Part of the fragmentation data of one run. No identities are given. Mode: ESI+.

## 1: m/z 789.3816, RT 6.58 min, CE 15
Moderate (5-25%)	102.0549, 129.1033, 169.0983, 197.1285, 248.0903, 288.1165, 327.1181, 348.0702, 424.2307, 434.2009, 440.0974, 489.2252, 510.2254, 615.5574, 636.2232, 679.3002, 695.7862, 716.8234, 727.0059, 727.3412, 734.2487, 751.5762, 767.5580, 769.6942, 772.3883, 779.3479, 780.0530, 780.3753
Major (above 25% of base peak)	136.0625, 441.1082, 779.0353, 779.3633, 779.3849, 779.6940, 779.7153, 789.3932

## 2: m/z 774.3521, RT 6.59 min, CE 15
Major (above 25% of base peak)	110.0718, 129.1016, 323.0715, 365.1249, 407.1582, 468.0338, 489.2737, 522.9534, 525.7502, 532.6907, 564.8817, 598.2076, 638.9415, 663.3139, 696.3036, 701.3139, 711.3046, 713.7101, 714.3270, 725.8043, 746.2737, 746.9857, 750.3672, 751.3854, 758.6674, 759.6925, 760.0009, 762.5426, 765.6195, 768.0013, 768.6824, 769.3812, 770.3185, 772.4503

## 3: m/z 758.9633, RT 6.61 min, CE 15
Major (above 25% of base peak)	110.0723, 141.1033, 173.0934, 195.1135, 209.0928, 226.1181, 227.0647, 236.1359, 241.0799, 283.1422, 354.1795, 399.1699, 455.2230, 492.8959, 576.2792, 617.2018, 633.4534, 637.5963, 637.8326, 643.2696, 663.6362, 673.3532, 682.2630, 694.3859, 695.5789, 708.8905, 713.3631, 735.6487, 737.3531, 743.8282, 744.3666, 744.6983, 746.2669, 753.0409, 753.3700, 754.6326

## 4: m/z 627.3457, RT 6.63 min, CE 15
Moderate (5-25%)	102.0559, 110.0721, 120.0824, 129.1012, 233.1303, 367.7186, 375.1992, 475.2958, 507.2255, 526.3077, 548.7711, 548.8185, 557.2716, 574.3077, 574.3194, 574.8138, 579.8830, 580.3047, 583.3147, 583.3290, 583.8174, 583.8302, 596.8178, 597.3282, 605.3020, 605.3292, 605.8284, 605.8443, 606.3359, 610.8254, 616.8620, 623.3072
Major (above 25% of base peak)	525.8057, 605.3425, 627.3372, 627.3484

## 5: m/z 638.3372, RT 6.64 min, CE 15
Minor (below 5%)	129.1033, 213.0841, 396.2169, 464.6988, 504.9453, 534.2961, 537.3066, 549.2626, 555.9274, 556.2838, 571.0694, 579.3273, 585.8131, 586.2844, 586.2961, 588.0958, 594.7713, 594.9526, 595.3008, 595.4014, 607.3136, 611.2803, 611.3403, 616.3210, 617.3249, 617.7701, 623.8150, 631.2141, 634.6717, 638.3387
Moderate (5-25%)	595.3180, 616.3373, 616.8226, 618.4393
Major (above 25% of base peak)	594.3117, 594.8121

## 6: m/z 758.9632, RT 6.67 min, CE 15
Major (above 25% of base peak)	101.0712, 111.1366, 129.0649, 155.0814, 159.0744, 173.0893, 254.1712, 268.1312, 283.1398, 492.1796, 564.3136, 578.1183, 618.2829, 623.5150, 639.5618, 661.5305, 669.2345, 675.9776, 705.1045, 710.2498, 714.2048, 717.2878, 722.5247, 725.1183, 728.6771, 729.6363, 732.5970, 737.3358, 737.3670, 737.3951, 738.3740, 741.3951, 754.0465, 756.6545, 757.4060

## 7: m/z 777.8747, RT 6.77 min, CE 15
Major (above 25% of base peak)	112.0385, 129.1008, 159.0763, 227.0683, 245.0762, 387.1543, 430.0866, 503.2443, 522.2682, 541.5540, 556.2786, 571.4976, 633.1135, 633.2789, 660.9050, 677.0850, 678.7296, 692.3458, 696.2588, 719.7882, 728.3674, 740.0878, 741.3233, 744.0165, 749.3905, 750.0976, 750.3612, 764.5505, 767.3981, 770.3637, 773.0500, 773.3687, 774.0678, 774.3647, 774.4866, 777.8859

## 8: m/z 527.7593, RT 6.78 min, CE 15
Major (above 25% of base peak)	110.0696, 111.0743, 112.0864, 113.0825, 115.0871, 124.0087, 129.0664, 129.1033, 136.0612, 180.8758, 226.1416, 232.8660, 241.0828, 268.0592, 269.1215, 299.1694, 312.0523, 313.6803, 314.1945, 328.1353, 337.7959, 376.9993, 384.8153, 395.9523, 411.4920, 412.1819, 412.1934, 412.2214, 423.1967, 423.4591, 427.1762, 451.0170, 471.7156, 490.2149, 510.8485, 527.7554

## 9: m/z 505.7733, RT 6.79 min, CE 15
Major (above 25% of base peak)	110.0721, 112.0879, 115.0846, 120.0810, 129.1022, 136.0638, 147.0774, 153.1047, 163.0859, 166.1001, 176.1196, 177.1032, 185.0910, 192.1147, 201.1104, 224.0137, 232.1217, 275.1588, 292.0442, 298.1758, 304.1292, 308.1717, 328.0744, 353.1164, 363.1710, 365.1838, 393.1856, 407.8892, 408.1614, 418.2240, 449.2334, 449.7284, 449.7376, 450.2371, 465.5062, 477.2705

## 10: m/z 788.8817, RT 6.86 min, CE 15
Moderate (5-25%)	129.1049, 329.1177, 347.1267, 371.1656, 388.1924, 421.2211, 430.2143, 462.2810, 463.2779, 474.2787, 503.2270, 559.2949, 577.3048, 668.3143, 694.3337, 697.3329, 708.6128, 716.3465, 728.3240, 729.3476, 730.7733, 746.3715, 760.3697, 771.3612, 771.3844, 776.9771, 781.3796, 783.8767, 783.8971, 788.8746, 788.8907
Major (above 25% of base peak)	715.3419, 727.3436, 728.3564, 745.3539, 746.3541

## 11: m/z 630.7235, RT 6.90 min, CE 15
Moderate (5-25%)	116.0698, 338.0258, 615.9022, 624.0964
Major (above 25% of base peak)	129.1028, 130.0511, 136.0742, 180.0746, 226.1562, 366.0302, 387.2215, 393.1315, 407.1936, 421.7299, 487.7364, 540.0175, 543.2737, 570.6913, 576.9939, 580.6251, 582.7059, 587.9474, 589.9174, 590.1014, 590.7817, 592.5175, 597.7658, 602.4568, 610.0638, 611.0563, 613.1624, 623.9183, 627.3212, 627.9193, 628.1244, 630.7291

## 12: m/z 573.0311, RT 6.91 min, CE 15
Moderate (5-25%)	110.0692, 117.0654, 201.1233, 213.0888, 252.1325, 297.1511, 385.2216, 450.9818, 454.7704, 492.7359, 500.5184, 503.2460, 529.5251, 568.5236
Major (above 25% of base peak)	112.0854, 115.0856, 120.0794, 120.0827, 127.0526, 129.1020, 130.0511, 136.0775, 140.0699, 155.0802, 183.1473, 331.1980, 511.2734, 511.5085, 511.5226, 512.0235, 549.7391, 559.2908, 565.5181, 567.9036, 568.6473, 573.0372

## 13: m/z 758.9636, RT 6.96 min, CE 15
Major (above 25% of base peak)	102.0566, 129.1019, 130.0510, 133.0640, 138.0917, 141.1012, 143.0791, 159.0760, 171.0768, 187.0708, 199.0682, 201.1188, 227.0639, 240.1353, 245.0762, 286.1446, 288.1203, 316.1154, 387.1536, 448.6898, 568.2769, 601.2883, 609.4113, 649.9347, 682.3389, 683.3135, 684.3058, 690.9909, 693.0294, 694.6052, 697.5712, 700.3319, 731.3993, 747.3724, 751.9549

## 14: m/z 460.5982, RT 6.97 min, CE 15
Major (above 25% of base peak)	115.0399, 120.0454, 124.0873, 127.0866, 129.1046, 130.0498, 136.0639, 136.0781, 139.0904, 140.0824, 144.0792, 154.0109, 156.1164, 162.0799, 164.1197, 175.1195, 177.0699, 177.1040, 192.0485, 234.0582, 246.0649, 252.0693, 252.0759, 267.1077, 340.7539, 363.1960, 378.1624, 387.9078, 406.2604, 409.9191, 411.6734, 418.2292, 419.2032, 437.7258, 443.2469, 444.0543

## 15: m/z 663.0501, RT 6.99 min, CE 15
Moderate (5-25%)	226.1251, 523.0562, 617.9008, 644.2878, 659.3344
Major (above 25% of base peak)	101.0709, 129.1016, 136.0771, 156.0735, 166.0494, 437.1485, 491.1596, 498.2477, 530.2775, 537.1904, 549.5356, 553.5992, 555.5976, 566.1920, 574.0347, 584.3174, 603.2494, 623.0062, 634.9447, 635.5599, 637.2767, 638.5239, 642.8793, 645.3552, 646.1503, 651.7860, 652.4094, 652.5137, 656.6489, 658.7341, 659.8394

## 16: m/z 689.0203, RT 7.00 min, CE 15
Major (above 25% of base peak)	120.0804, 129.1037, 157.0993, 172.1153, 186.1242, 228.1773, 357.1421, 432.2263, 492.7365, 508.7183, 513.1415, 569.9515, 570.2789, 575.3080, 579.7665, 606.2191, 622.8086, 629.6453, 635.3514, 637.2995, 642.9168, 644.3066, 646.2713, 646.9932, 657.3474, 661.3181, 668.0243, 669.3919, 669.7969, 670.3309, 671.7902, 674.0916, 675.9653, 677.0631, 681.8095, 689.0281

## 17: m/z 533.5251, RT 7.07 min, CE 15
Major (above 25% of base peak)	110.0705, 113.0464, 120.0812, 126.0582, 129.0635, 129.0998, 139.0865, 148.0610, 167.0952, 169.0971, 171.0778, 188.9766, 208.1446, 213.0893, 231.0411, 247.1048, 255.0802, 261.1393, 267.1127, 280.1731, 301.2014, 318.1037, 324.1613, 327.1597, 355.1940, 385.2203, 404.6846, 412.8870, 444.7775, 445.2467, 454.2080, 463.8665, 477.0471, 505.2505, 513.2626, 520.7857

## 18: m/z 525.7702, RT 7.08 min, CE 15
Major (above 25% of base peak)	110.0720, 112.0873, 114.0913, 126.0548, 129.1008, 136.0613, 138.0547, 140.0846, 144.0660, 180.8734, 185.0879, 187.1031, 189.1038, 195.1105, 211.1203, 227.1129, 229.1519, 249.1375, 254.0899, 258.1121, 279.0890, 296.0905, 311.1205, 340.1955, 371.6759, 397.0671, 399.7222, 411.1507, 437.2598, 451.2677, 466.1900, 471.2673, 476.2543, 486.9221, 512.2651, 516.2369

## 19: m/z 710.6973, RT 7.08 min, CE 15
Major (above 25% of base peak)	129.0991, 130.0881, 169.0956, 195.0786, 227.1219, 281.0791, 300.1682, 405.6761, 413.0860, 472.1927, 503.9702, 504.2585, 509.2094, 523.1757, 557.9429, 563.7958, 581.7422, 585.2370, 611.6204, 618.2864, 629.6473, 658.2578, 672.6000, 683.6812, 686.8234, 688.3262, 689.8264, 690.3274, 691.5663, 694.3553, 698.8740, 702.6488, 702.8000, 708.2827

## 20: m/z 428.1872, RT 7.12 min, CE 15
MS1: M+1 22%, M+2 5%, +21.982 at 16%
Minor (below 5%)	129.0684, 181.0643, 199.0745, 227.0696
Moderate (5-25%)	137.0233, 248.1253, 249.1283, 256.0675, 428.1846
Major (above 25% of base peak)	255.0644

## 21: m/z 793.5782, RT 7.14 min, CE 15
Major (above 25% of base peak)	129.1026, 130.0491, 200.0770, 237.1612, 296.1575, 329.1508, 424.2290, 566.9824, 579.4094, 620.3151, 639.9664, 666.8030, 687.0225, 692.8702, 707.1074, 707.3817, 713.0215, 722.0154, 724.8240, 730.1204, 733.0500, 743.3793, 762.8888, 763.3302, 764.5870, 770.2074, 771.6008, 775.6901, 779.2342, 783.5809, 783.9005, 786.7921, 787.3972, 789.9768, 790.6483, 791.1961

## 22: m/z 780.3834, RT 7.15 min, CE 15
Moderate (5-25%)	129.1024, 136.0760, 142.0865, 175.1172, 380.9056, 443.0598, 473.1960, 525.1572, 571.2845, 657.2874, 657.7868, 663.9013, 691.3179, 699.1805, 713.3435, 724.3464, 734.3522, 735.7946, 739.3802, 741.1744, 742.3427, 748.3333, 750.0322, 755.4017, 755.6692, 757.3538, 757.9659, 761.3574, 763.6280, 764.3518, 764.8651, 766.3384, 772.6398, 773.0402, 776.5415
Major (above 25% of base peak)	780.3861

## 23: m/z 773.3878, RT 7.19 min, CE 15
Moderate (5-25%)	136.0740, 199.0736, 493.9521, 502.7128, 503.5289, 532.7192, 577.7925, 659.2372, 666.6801, 714.3749, 715.3918, 748.7399, 769.5445, 770.7272, 770.8882
Major (above 25% of base peak)	129.1010, 218.0730, 506.2750, 507.2912, 525.2194, 646.7293, 647.2936, 703.4632, 705.1926, 710.8381, 724.8021, 752.9502, 763.9525, 768.9456, 769.8658, 770.3661, 771.0609, 771.4122, 771.8458, 773.3899

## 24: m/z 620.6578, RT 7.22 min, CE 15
Major (above 25% of base peak)	110.0701, 111.0737, 113.0727, 115.0871, 116.0715, 120.0788, 129.1028, 143.1208, 162.0939, 167.0787, 170.1237, 198.1217, 205.1329, 225.1207, 226.1152, 227.1028, 232.1012, 239.1159, 288.1308, 356.6991, 431.2503, 462.2539, 473.2508, 473.9231, 478.9186, 502.5977, 503.7754, 531.2582, 532.7290, 548.5936, 551.7523, 562.2918, 589.2512, 592.7463, 593.0647, 614.9869

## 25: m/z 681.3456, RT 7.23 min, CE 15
Major (above 25% of base peak)	110.0719, 120.0807, 127.0897, 129.1039, 136.0720, 167.0789, 376.6953, 454.2673, 486.7698, 495.2463, 527.5440, 542.7797, 549.2997, 576.6728, 576.8131, 579.7506, 597.5067, 604.3431, 610.6167, 614.7773, 618.8466, 619.9957, 628.2935, 639.2999, 642.3208, 646.8448, 648.8318, 653.9694, 659.5476, 664.3369, 664.7369, 670.3268, 671.7048, 677.7019, 679.2904, 681.3404

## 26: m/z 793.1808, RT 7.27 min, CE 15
Major (above 25% of base peak)	120.0821, 129.1023, 153.0685, 227.0641, 227.0689, 228.0693, 252.1393, 258.1086, 281.1208, 316.1173, 324.1268, 369.1433, 394.1660, 516.5432, 621.3285, 707.0231, 730.8312, 733.6920, 740.2328, 741.1049, 752.3589, 759.0573, 760.9585, 761.9925, 764.7330, 771.7561, 771.8685, 772.9312, 782.0972, 786.3635, 787.3891, 789.2216, 789.7865, 791.5935, 791.6569, 793.1716

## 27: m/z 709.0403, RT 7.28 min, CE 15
Major (above 25% of base peak)	110.0609, 110.0724, 141.0693, 169.0954, 199.1111, 226.1179, 466.9219, 508.7564, 578.3264, 600.6664, 631.6945, 642.6509, 645.1668, 654.7745, 657.7728, 660.3416, 661.2787, 665.3762, 669.0742, 671.3309, 677.2902, 677.5864, 679.2561, 686.3727, 686.8637, 690.8726, 694.4726, 700.3492, 701.8191, 703.2761, 703.7240, 705.3289, 706.3760, 707.3298, 707.3965, 709.0349

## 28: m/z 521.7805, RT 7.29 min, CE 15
Moderate (5-25%)	110.0723, 119.0499, 120.0790, 168.1142, 183.1509, 195.1117, 208.0721, 211.0607, 222.1262, 226.1515, 234.1218, 258.1493, 314.0015, 338.1999, 339.2015, 355.1938, 365.0876, 385.1917, 385.2040, 385.2180, 388.2086, 398.2552, 407.2053, 428.1963, 468.2518, 474.9343, 475.2762, 486.2659, 491.2467, 491.5035, 502.7922, 517.2341, 519.9276
Major (above 25% of base peak)	129.1031, 136.0631, 209.1276

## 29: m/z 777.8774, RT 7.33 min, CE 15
Major (above 25% of base peak)	227.0694, 316.1066, 316.1191, 492.1137, 644.6201, 666.6379, 680.3018, 685.8359, 687.3433, 694.2985, 697.3278, 722.7048, 732.2750, 739.3269, 739.9688, 744.7924, 745.6037, 746.6745, 756.8714, 760.7765, 762.3455, 765.6815, 768.0069, 768.8032, 769.8597, 770.3768, 776.3630

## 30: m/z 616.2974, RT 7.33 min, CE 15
Major (above 25% of base peak)	110.0728, 120.0812, 125.0702, 126.0584, 127.0871, 129.1037, 141.1015, 185.0881, 195.1131, 325.1868, 345.1669, 346.1773, 422.2481, 441.1264, 454.2186, 475.2386, 477.1797, 507.3224, 527.2693, 529.2358, 549.2728, 560.6225, 560.8820, 561.5216, 567.1725, 573.2636, 585.2736, 585.7661, 586.5934, 593.7754, 594.2688, 594.7697, 606.5475, 607.7245, 608.5951, 616.3008

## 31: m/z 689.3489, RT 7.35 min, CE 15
Major (above 25% of base peak)	120.0790, 120.0831, 129.1023, 147.0743, 181.0968, 181.1079, 192.1158, 226.0501, 229.1160, 237.1415, 246.1115, 266.0969, 291.1466, 325.1154, 411.1947, 447.1648, 497.9405, 554.2682, 571.7804, 573.6312, 579.1713, 604.2689, 605.7592, 636.3137, 636.9465, 638.8282, 645.3069, 648.2775, 649.2944, 649.6542, 652.2374, 655.9595, 667.3453, 683.6607, 685.3336, 689.3506

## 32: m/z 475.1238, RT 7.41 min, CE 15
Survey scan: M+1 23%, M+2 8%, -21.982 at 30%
Minor (below 5%)	129.0989, 129.1030, 129.9766, 139.0510, 158.0989, 184.0319, 193.0720, 201.0631, 212.0519, 221.0494, 227.1006, 232.0033, 237.0855, 248.0638, 270.0831, 281.0643, 298.0489, 328.6864, 340.1230, 370.0864, 387.1158, 389.0957, 408.9246, 415.9011, 447.9146, 457.1280
Moderate (5-25%)	184.0017, 194.0406, 258.0829, 297.0516, 305.0758, 315.0571, 315.0641, 338.0959
Major (above 25% of base peak)	304.0712, 475.1229

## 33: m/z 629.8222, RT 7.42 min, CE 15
Major (above 25% of base peak)	104.0519, 110.0728, 115.0866, 120.0808, 129.1030, 155.0852, 181.0983, 184.1031, 195.1145, 195.1328, 270.1436, 271.1483, 382.1908, 456.7191, 467.2397, 508.2496, 515.7687, 515.7777, 516.2676, 519.6139, 537.6635, 564.8098, 578.2740, 586.3022, 586.5428, 586.5578, 586.8194, 589.2798, 589.9262, 599.2308, 601.7991, 607.3325, 623.3077, 623.3223, 623.7142, 629.8188

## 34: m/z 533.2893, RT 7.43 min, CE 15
Moderate (5-25%)	136.0659, 171.0575, 183.1167, 195.0816, 212.1372, 256.0350, 272.1163, 276.0534, 286.1877, 297.1525, 320.0377, 348.0996, 355.2057, 383.1041, 435.1831, 437.1947, 448.2098, 464.9928, 489.2418, 492.4668, 506.7154, 515.2678
Major (above 25% of base peak)	110.0724, 120.0794, 124.0085, 129.1036, 181.0282, 230.0620, 244.0773, 256.0429, 272.0661, 274.0490, 435.1928, 463.9071, 487.9136, 491.0960

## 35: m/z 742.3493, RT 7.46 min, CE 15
Major (above 25% of base peak)	102.0535, 110.0724, 167.0815, 169.0956, 174.0573, 288.1020, 323.1287, 487.3731, 512.1503, 543.3242, 546.7760, 563.2420, 577.6155, 599.7652, 609.3237, 619.8369, 653.9937, 661.6456, 661.6680, 669.3508, 680.3177, 685.3489, 692.9660, 697.3257, 702.6798, 703.3043, 703.3678, 713.2567, 716.2857, 717.9714, 728.5839, 729.2053, 730.1298, 734.0058, 736.7970, 737.3651

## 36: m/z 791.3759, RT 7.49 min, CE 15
Major (above 25% of base peak)	129.1031, 133.0614, 159.0778, 173.0583, 217.0822, 226.1198, 227.0662, 240.1296, 245.0757, 314.1183, 316.1121, 333.1641, 611.0559, 620.0055, 638.5192, 713.6620, 731.8558, 739.0000, 740.3741, 749.2738, 752.6376, 763.4833, 763.7781, 767.3096, 769.3752, 772.3832, 776.0695, 781.7059, 781.8599, 782.3657, 784.8320, 787.0807, 788.9846, 789.5804, 789.7379, 791.3779

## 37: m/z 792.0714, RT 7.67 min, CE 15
Minor (below 5%)	244.1330, 677.3303, 761.2308, 763.4757, 768.2347, 770.8984, 774.3908, 783.3966
Moderate (5-25%)	129.1022, 136.0779, 184.1093, 185.0920, 226.1185, 240.1361, 740.8768, 752.3676, 767.8837, 769.4000, 773.8860, 774.8736, 779.5566, 779.5769, 784.0293, 788.8951
Major (above 25% of base peak)	792.0716

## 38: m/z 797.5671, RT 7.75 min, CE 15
Moderate (5-25%)	129.0991, 700.8574, 757.3735, 779.2451, 780.8944, 782.0530, 783.8870, 786.2157, 788.3986, 788.5524, 788.7484, 789.3930, 791.9017, 793.3923
Major (above 25% of base peak)	129.1026, 213.0854, 433.2053, 770.5538, 774.9067, 780.7180, 782.5506, 783.7347, 784.0633, 785.7236, 786.7295, 788.7333, 788.8965, 788.9136, 789.0603, 789.0774, 794.5815, 794.7323, 794.8972, 795.0603, 795.8912, 797.5723

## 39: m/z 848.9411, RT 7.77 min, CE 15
Moderate (5-25%)	209.0923, 226.1187, 700.3774, 716.0576, 756.9949, 759.2448, 774.3748, 801.5955, 812.9482, 816.0834, 828.5347, 832.3528, 832.5219, 835.0594, 835.4726, 837.3348, 839.3864, 841.8792, 844.1998, 844.6863, 844.7100, 844.9446, 845.1878, 845.4388, 846.5057, 847.3789, 847.4169
Major (above 25% of base peak)	129.1027, 757.3762, 844.4471, 844.9328, 848.9452

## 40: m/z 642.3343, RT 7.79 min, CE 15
Moderate (5-25%)	102.0566, 140.0700, 141.1011, 143.1184, 183.1495, 185.0906, 195.0797, 195.0872, 197.1332, 213.0872, 222.1249, 226.1134, 230.1499, 254.1442, 280.1630, 523.2808, 573.3208, 586.8087, 587.2962, 594.7947, 609.5010, 615.5076, 619.5427, 626.5475, 630.2599, 630.3419, 631.3762, 631.5068, 631.6215, 634.3047, 640.3295
Major (above 25% of base peak)	129.1012, 171.0780, 209.0898, 564.2849, 640.0464

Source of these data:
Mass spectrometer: Waters SYNAPT G2-S
